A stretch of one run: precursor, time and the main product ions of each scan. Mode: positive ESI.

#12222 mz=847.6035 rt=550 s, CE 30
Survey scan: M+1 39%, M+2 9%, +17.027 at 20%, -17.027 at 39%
peak_mz,RelativeIntensity
570.5482,999
184.0745,152
237.9650,110

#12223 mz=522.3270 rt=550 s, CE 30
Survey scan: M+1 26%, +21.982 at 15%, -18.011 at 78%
peak_mz,RelativeIntensity
88.1119,999
398.5935,517
377.9496,448
141.3452,444
179.5469,443
64.2370,414
91.8290,413

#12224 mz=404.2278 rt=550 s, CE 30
peak_mz,RelativeIntensity
88.1121,999
97.0639,381
180.4158,305
125.8027,297
66.4417,292
65.7771,264

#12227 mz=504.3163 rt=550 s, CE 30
peak_mz,RelativeIntensity
88.1120,999
214.3778,920
94.3118,901
147.5047,706
59.0602,694
63.8226,644
62.3419,616

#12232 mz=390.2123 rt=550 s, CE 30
peak_mz,RelativeIntensity
149.0233,999
88.1120,234
167.0328,114
169.0845,87

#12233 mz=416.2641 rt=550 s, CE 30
peak_mz,RelativeIntensity
88.1120,999
119.0861,400
142.9726,387
356.4967,349
115.5545,335
62.5866,322
269.3794,307

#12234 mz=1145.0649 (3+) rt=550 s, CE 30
peak_mz,RelativeIntensity
1145.0695,999
285.1807,133
284.1852,119
568.3636,104
367.2628,97
3202.3225,75
566.0649,73
1548.9628,67
1719.0580,66
298.1968,63
306.8584,60

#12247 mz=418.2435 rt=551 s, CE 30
peak_mz,RelativeIntensity
88.1120,999
74.0885,505
113.0587,462
280.2546,441

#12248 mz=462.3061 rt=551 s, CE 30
peak_mz,RelativeIntensity
88.1120,999
102.1276,487
233.3887,383
103.4731,378
216.6839,364
122.5375,347
121.2515,333
53.9616,331
134.2024,311

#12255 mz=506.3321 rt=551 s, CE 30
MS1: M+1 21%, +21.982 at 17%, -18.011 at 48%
peak_mz,RelativeIntensity
88.1118,999
97.0648,517
99.0440,485
59.0605,395
57.0057,359

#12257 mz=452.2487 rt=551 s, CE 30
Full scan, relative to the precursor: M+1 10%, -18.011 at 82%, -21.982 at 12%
peak_mz,RelativeIntensity
196.1712,999
359.2858,924
133.0861,884
172.9285,794
135.8423,722
233.8583,683

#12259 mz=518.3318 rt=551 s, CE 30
peak_mz,RelativeIntensity
88.1120,999
222.8572,447
454.4162,411
74.1012,337

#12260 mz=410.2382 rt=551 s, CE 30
peak_mz,RelativeIntensity
89.9634,999
406.4686,896
89.9722,809

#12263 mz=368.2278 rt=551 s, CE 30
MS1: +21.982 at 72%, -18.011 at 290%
peak_mz,RelativeIntensity
352.1483,999
62.0793,887
281.0161,779
242.9490,772

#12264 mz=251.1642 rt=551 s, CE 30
peak_mz,RelativeIntensity
51.7059,999
169.7708,940
62.2457,879
120.3363,870
134.8791,860
84.5122,855
65.7815,832

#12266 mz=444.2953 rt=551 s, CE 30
peak_mz,RelativeIntensity
88.1120,999
59.0603,538
259.5182,399
68.6152,378
350.3639,376
183.4109,368
114.1597,361

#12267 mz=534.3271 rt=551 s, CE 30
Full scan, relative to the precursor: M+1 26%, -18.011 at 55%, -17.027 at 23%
peak_mz,RelativeIntensity
95.9256,999
59.0605,935
102.8726,812
161.1978,777

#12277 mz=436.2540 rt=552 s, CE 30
peak_mz,RelativeIntensity
149.0232,999
167.0343,246
105.4212,143
164.7106,117
56.7192,115
124.7872,113
56.4887,107
75.2595,105

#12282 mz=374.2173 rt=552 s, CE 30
peak_mz,RelativeIntensity
88.1117,999
217.2557,431
93.6093,411
268.8222,396

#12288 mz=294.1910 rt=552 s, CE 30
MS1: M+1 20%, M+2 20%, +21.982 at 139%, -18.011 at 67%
peak_mz,RelativeIntensity
117.0822,999
172.9232,976
203.6122,912

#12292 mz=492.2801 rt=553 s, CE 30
peak_mz,RelativeIntensity
102.1278,999
59.0605,706
323.0817,408
169.0852,406
313.1799,367

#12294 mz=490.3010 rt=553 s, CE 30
peak_mz,RelativeIntensity
88.1121,999
59.0603,699
283.1776,494
409.4777,436
121.1345,428

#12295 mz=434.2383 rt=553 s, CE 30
peak_mz,RelativeIntensity
88.1120,999
74.0967,457
97.0651,451
166.1382,380
76.9379,377
346.7954,359
218.0933,348

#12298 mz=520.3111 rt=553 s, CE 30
peak_mz,RelativeIntensity
88.1123,999
248.3912,787
123.1867,757
301.7394,691
60.5668,635
223.6760,609

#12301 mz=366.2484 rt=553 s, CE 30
peak_mz,RelativeIntensity
59.9835,999
82.0649,838
295.0141,832
247.2138,794

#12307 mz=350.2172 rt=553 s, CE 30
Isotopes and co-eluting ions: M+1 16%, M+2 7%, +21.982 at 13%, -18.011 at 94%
peak_mz,RelativeIntensity
121.9967,999
63.1174,992
69.1648,971
318.3929,951
147.2660,867
135.2161,852

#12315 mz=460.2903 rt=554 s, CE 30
peak_mz,RelativeIntensity
159.0653,999
119.0855,884
88.1121,569
59.0604,444
99.0442,388
434.7908,344
80.0696,319

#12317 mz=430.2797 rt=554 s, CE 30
peak_mz,RelativeIntensity
88.1120,999
102.1277,752
59.0602,589
323.6684,575
210.8816,524

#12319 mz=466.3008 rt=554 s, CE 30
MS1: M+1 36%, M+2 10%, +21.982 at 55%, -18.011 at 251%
peak_mz,RelativeIntensity
240.2639,999
99.0441,890
313.8264,718
302.6810,716
416.9587,703
312.0196,675
194.2258,674

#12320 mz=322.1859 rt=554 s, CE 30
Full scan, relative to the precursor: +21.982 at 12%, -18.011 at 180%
peak_mz,RelativeIntensity
209.1254,999
256.1613,786
65.7010,756

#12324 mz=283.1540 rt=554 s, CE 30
peak_mz,RelativeIntensity
127.3522,999
61.8192,938
113.7161,912
101.3754,847
128.3999,835
97.2107,824
61.8497,753

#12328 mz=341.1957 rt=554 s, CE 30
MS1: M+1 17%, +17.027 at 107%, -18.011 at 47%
peak_mz,RelativeIntensity
125.5144,999
80.6287,999
62.4182,955

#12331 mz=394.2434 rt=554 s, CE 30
peak_mz,RelativeIntensity
145.7339,999

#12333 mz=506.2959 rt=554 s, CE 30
peak_mz,RelativeIntensity
88.1117,999
101.2897,345
197.4799,319

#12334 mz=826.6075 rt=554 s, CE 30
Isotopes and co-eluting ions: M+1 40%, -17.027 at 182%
peak_mz,RelativeIntensity
184.0731,999
89.0790,110
120.1099,101
172.9853,86

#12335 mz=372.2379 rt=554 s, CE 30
peak_mz,RelativeIntensity
88.1120,999
263.3728,330
56.5004,329
101.5203,317
175.4987,276
252.7942,270

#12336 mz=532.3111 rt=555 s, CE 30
peak_mz,RelativeIntensity
88.1117,999
65.3634,906
331.0488,802
399.4586,776
65.6871,755
116.5643,746
137.4845,738

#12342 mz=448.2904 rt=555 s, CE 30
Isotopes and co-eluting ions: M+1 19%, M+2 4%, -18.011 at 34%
peak_mz,RelativeIntensity
88.1119,999
100.4820,187
61.8511,183
61.1611,173
97.0644,170
306.9808,152
198.3088,150

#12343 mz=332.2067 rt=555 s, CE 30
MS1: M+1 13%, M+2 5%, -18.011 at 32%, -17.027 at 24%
peak_mz,RelativeIntensity
88.1119,999
169.0858,903
68.8316,639
203.6892,611
72.3198,586
53.3176,571
87.4163,557
65.7867,549
52.6884,541
102.7811,529

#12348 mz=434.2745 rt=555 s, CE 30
peak_mz,RelativeIntensity
88.1120,999
59.0602,423
123.0800,347
97.0642,323

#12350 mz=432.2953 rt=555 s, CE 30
peak_mz,RelativeIntensity
88.1119,999
59.2119,199
366.4618,194
106.8636,178
93.8357,175
132.1329,170
60.1603,169
92.7740,162
76.6516,155

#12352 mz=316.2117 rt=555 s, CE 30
peak_mz,RelativeIntensity
102.0917,999
316.2133,946
90.9597,612
81.9845,600

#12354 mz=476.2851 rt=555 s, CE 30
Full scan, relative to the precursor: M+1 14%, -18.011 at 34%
peak_mz,RelativeIntensity
88.1119,999
251.7831,577
123.9210,573
123.0812,531
59.0603,498

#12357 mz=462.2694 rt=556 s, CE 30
peak_mz,RelativeIntensity
88.1118,999
102.1279,728
59.0604,673
97.9878,531
151.8425,509

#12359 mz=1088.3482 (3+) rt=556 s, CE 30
peak_mz,RelativeIntensity
1088.3521,999
285.1825,395
298.2037,312
485.2831,242
284.1846,178
1017.2955,176
1265.7660,164
1833.1388,150
1483.4310,147
367.2576,138
1134.7234,136
533.8303,134
950.5966,129
675.4128,114

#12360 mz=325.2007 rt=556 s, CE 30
peak_mz,RelativeIntensity
108.4065,999
267.1586,925
158.6827,919
132.2659,918

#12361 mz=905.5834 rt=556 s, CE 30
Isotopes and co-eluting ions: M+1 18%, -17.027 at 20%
peak_mz,RelativeIntensity
383.4131,999
156.2461,927
210.0784,787

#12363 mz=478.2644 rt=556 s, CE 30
peak_mz,RelativeIntensity
88.1117,999
428.7744,137
53.0832,135
54.0649,135

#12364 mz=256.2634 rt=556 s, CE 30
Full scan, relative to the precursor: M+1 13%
peak_mz,RelativeIntensity
256.2627,999
248.2845,213
65.0115,199
218.0785,197
106.8915,171

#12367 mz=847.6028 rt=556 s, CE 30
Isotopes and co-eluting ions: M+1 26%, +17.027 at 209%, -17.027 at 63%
peak_mz,RelativeIntensity
184.0729,999
131.1556,653
344.1443,621
194.9109,614
139.9852,591

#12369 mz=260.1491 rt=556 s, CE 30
peak_mz,RelativeIntensity
61.6381,999
97.3336,856

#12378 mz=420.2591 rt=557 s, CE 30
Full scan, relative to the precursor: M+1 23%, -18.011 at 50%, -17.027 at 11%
peak_mz,RelativeIntensity
108.9194,999
302.8637,966
56.0273,960
276.9600,897

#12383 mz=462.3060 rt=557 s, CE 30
peak_mz,RelativeIntensity
88.1124,999
59.0604,733
102.1277,705
99.0443,514
203.0833,484
81.0993,399

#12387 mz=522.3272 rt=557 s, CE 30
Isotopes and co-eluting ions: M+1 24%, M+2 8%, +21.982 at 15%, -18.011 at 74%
peak_mz,RelativeIntensity
88.1126,999
86.8863,671
225.8280,669
316.2161,651
58.9629,605

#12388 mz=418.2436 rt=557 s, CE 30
peak_mz,RelativeIntensity
88.1121,999
111.0918,380
123.0802,345
193.0621,322
387.7464,317
59.0603,306

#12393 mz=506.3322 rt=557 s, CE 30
peak_mz,RelativeIntensity
88.1119,999
208.9648,305
130.1267,262
141.8243,261

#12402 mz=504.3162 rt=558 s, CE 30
peak_mz,RelativeIntensity
88.1119,999
59.0604,640
204.8348,442
276.7700,431
470.2206,406

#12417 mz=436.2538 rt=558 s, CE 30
peak_mz,RelativeIntensity
149.0233,999
167.0335,188
71.0856,134
244.1739,113

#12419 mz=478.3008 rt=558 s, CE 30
peak_mz,RelativeIntensity
88.1118,999
59.1216,140
191.5648,134
52.6446,124
100.4973,118
171.5047,118
80.6583,115
73.8172,113
471.2891,109
117.2227,103

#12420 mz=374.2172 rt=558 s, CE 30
peak_mz,RelativeIntensity
88.1118,999
74.0963,817
123.0803,573
236.9489,525
167.9394,436

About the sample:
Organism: Caenorhabditis elegans
Acquired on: Thermo Orbitrap ID-X Tribrid
Sample: genotype: osm-8(dr170) mutant; medium: NGM plates with OP50, 51 mM NaCl; time: day 1 adult; material: whole worms (day 1 adults); method: positive mode lipidomics, C18; sample source: C.Elegans tissue
Project: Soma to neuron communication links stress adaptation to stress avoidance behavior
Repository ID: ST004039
